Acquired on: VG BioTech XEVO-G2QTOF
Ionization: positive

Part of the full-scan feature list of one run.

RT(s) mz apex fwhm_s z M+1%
393 527.235 9.9e2 1 - -
393 203.179 5.4e2 4 - -
393 509.231 1.0e3 2 - -
393 437.257 5.0e2 1 - -
394 488.301 1.4e3 4 - -
394 201.164 6.1e2 3 - -
394 509.235 9.0e2 1 - -
394 467.243 5.4e2 2 - -
394 516.327 4.9e2 1 1 47
394 516.334 9.0e2 2 - -
394 516.343 5.3e2 1 1 32
395 489.300 5.3e2 1 - -
395 433.231 7.3e2 2 1 37
395 433.238 1.0e3 1 - -
395 449.232 7.6e2 2 - -
395 112.020 5.9e2 1 - -
397 203.180 5.5e2 1 - -
397 293.192 7.0e2 2 - -
397 433.235 1.1e3 2 - -
397 514.323 4.9e2 1 - -
398 293.187 5.4e2 1 - -
398 452.253 1.6e3 3 - -
398 439.284 1.0e3 3 - -
398 452.245 1.1e3 3 - -
398 293.190 8.7e2 1 - -
398 285.186 7.3e2 2 - -
398 259.206 1.3e3 3 1 26
398 111.020 1.5e3 36 - -
398 470.260 7.7e2 2 - -
398 112.018 7.6e2 5 - -
398 514.310 6.1e2 2 - -
398 284.173 5.3e2 3 - -
399 486.286 1.1e3 2 - -
399 454.273 8.3e2 1 - -
399 470.267 5.6e2 1 - -
399 487.289 5.0e2 3 - -
399 514.324 5.8e2 1 - -
399 201.163 5.3e2 1 - -
399 311.203 5.3e2 2 - -
399 471.280 7.4e2 3 - -
399 488.304 9.2e2 2 - -
399 507.216 6.9e2 3 - -
400 551.230 8.1e2 1 - -
400 533.223 5.4e2 3 - -
400 267.178 8.9e2 1 - -
400 285.185 7.7e2 2 - -
400 269.229 7.7e2 1 - -
400 112.016 5.7e2 1 - -
400 454.266 5.2e2 1 1 43
400 609.270 1.2e3 2 - -
400 486.289 6.9e2 1 - -
401 269.227 8.7e2 1 - -
401 235.206 4.9e2 2 - -
401 287.237 9.9e2 3 - -
401 532.324 9.4e2 1 - -
401 406.278 5.5e2 1 1 18
401 525.230 5.2e2 1 1 47
401 269.225 6.1e2 1 - -
402 488.274 1.0e3 3 - -
402 425.290 8.1e2 1 - -
402 778.330 5.7e2 1 2 73
402 483.312 6.5e2 3 1 36
402 203.179 7.8e2 1 - -
402 788.323 8.6e2 1 - -
402 442.305 8.6e2 2 - -
402 387.269 5.7e2 2 - -
402 776.335 5.3e2 1 2 56
403 794.453 6.3e2 1 - -
403 795.432 5.5e2 2 - -
403 273.222 1.5e3 3 - -
403 532.329 1.4e3 3 - -
403 1252.667 6.1e2 1 - -
403 1499.792 6.0e2 1 - -
403 525.224 5.6e2 1 - -
403 469.265 1.3e3 1 - -
403 794.433 1.1e3 3 1 40
403 671.346 1.0e3 3 1 30
403 505.298 7.7e2 3 1 32
403 501.319 5.2e2 1 - -
403 483.306 5.9e2 2 - -
403 387.263 5.2e2 1 - -
403 777.334 1.0e3 3 2 78
403 406.283 1.6e3 3 - -
404 768.411 8.6e2 3 - -
404 364.156 5.2e2 1 - -
404 789.338 5.8e2 2 - -
404 752.381 5.6e2 0 - -
404 488.268 5.6e2 2 - -
404 455.280 5.0e2 2 - -
404 751.393 1.1e3 1 - -
405 525.215 1.4e3 1 - -
405 751.367 6.1e2 1 - -
405 471.273 5.5e2 2 - -
405 767.387 6.1e2 0 - -
405 691.368 7.2e2 2 - -
405 425.289 5.4e2 2 - -
407 532.315 8.3e2 4 - -
407 413.216 7.7e2 3 - -
407 970.516 5.2e2 2 - -
407 432.225 1.2e3 2 - -
407 969.499 1.2e3 2 1 52
407 290.087 1.1e3 3 - -
407 486.259 8.3e2 3 - -
407 532.307 7.9e2 3 - -
407 504.277 6.2e2 2 - -
407 231.050 1.4e3 3 1 10
407 1006.551 1.0e3 2 1 51
407 541.220 6.6e2 4 1 32
407 127.039 1.0e3 4 - -
407 1027.448 6.7e2 1 - -
407 1027.468 8.8e2 3 - -
407 151.148 7.7e2 3 - -
407 105.018 7.7e2 3 - -
407 504.288 6.1e2 3 - -
407 452.252 5.1e2 3 - -
407 502.290 5.1e2 1 - -
407 509.234 9.7e2 3 - -
408 1101.594 5.0e2 1 - -
408 1006.533 6.4e2 1 - -
408 263.143 5.4e2 3 - -
408 284.174 9.6e2 4 - -
408 455.282 7.1e2 1 - -
408 634.364 6.6e2 0 - -
408 266.164 5.6e2 3 - -
408 1101.574 7.1e2 2 - -
408 441.300 1.2e3 2 - -
409 502.282 6.0e2 2 - -
409 420.260 7.7e2 3 - -
409 454.268 1.3e3 1 - -
409 441.306 9.6e2 1 - -
409 311.201 8.1e2 1 - -
409 527.246 5.5e2 2 1 36
409 439.274 5.1e2 2 - -
410 689.361 5.7e2 1 - -
410 488.299 1.4e3 3 - -
410 415.225 1.0e3 2 - -
410 434.241 1.0e3 1 - -
410 532.325 7.6e2 2 - -
410 490.317 7.5e2 2 - -
410 295.209 7.1e2 2 - -
410 293.189 6.2e2 1 - -
410 436.258 6.1e2 3 - -
410 994.587 5.6e2 1 - -
410 417.247 5.0e2 1 1 38
411 455.277 1.3e3 3 - -
411 405.275 5.3e2 1 - -
411 992.564 6.6e2 1 - -
411 454.263 1.1e3 2 - -
411 417.236 6.3e2 2 - -
411 268.178 9.3e2 1 - -
411 959.556 6.2e2 1 1 48
412 425.304 1.8e3 2 1 30
412 1013.519 1.0e3 1 1 24
412 526.237 8.0e2 1 - -
412 691.361 5.9e2 1 - -
412 1014.488 7.0e2 1 - -
412 751.377 6.7e2 1 - -
412 266.629 5.5e2 2 - -
412 506.236 1.2e3 1 - -
412 397.218 5.6e2 1 - -
412 274.619 6.6e2 2 - -
412 126.102 6.1e2 1 - -
412 506.729 5.9e2 1 - -
412 749.372 9.7e2 1 1 59
412 282.604 6.8e2 1 2 53
412 505.298 1.2e3 1 - -
412 171.091 6.5e2 1 - -
412 985.522 1.2e3 1 - -
412 1476.806 5.9e2 2 - -
412 239.144 5.5e2 1 - -
412 741.383 5.4e2 1 - -
412 1237.647 5.1e2 1 1 68
412 533.320 1.4e3 1 - -
412 990.563 8.8e2 1 - -
412 751.399 5.7e2 2 - -
412 518.321 5.2e2 1 - -
413 1019.584 1.4e3 1 1 32
413 453.254 1.2e3 3 - -
413 472.272 8.4e2 1 - -
413 1245.635 9.5e2 1 1 42
413 1014.496 9.1e2 2 - -
413 986.026 8.1e2 2 - -
413 984.538 5.6e2 1 - -
413 655.352 1.4e3 1 - -
413 506.245 1.0e3 1 - -
413 530.313 8.1e2 3 - -
413 1237.654 6.0e2 1 1 61
413 993.513 1.3e3 4 - -
413 940.521 9.9e2 1 - -
413 760.857 5.3e2 2 - -
413 155.085 5.0e2 4 - -
413 151.075 1.0e3 5 - -
413 902.493 9.7e2 3 - -
413 958.526 9.6e2 2 - -
413 638.341 7.1e2 1 1 43
413 655.347 1.6e3 3 - -
413 1245.119 1.3e3 4 - -
413 505.301 1.2e3 1 - -
413 263.141 9.7e2 3 - -
413 991.550 7.3e2 1 1 61
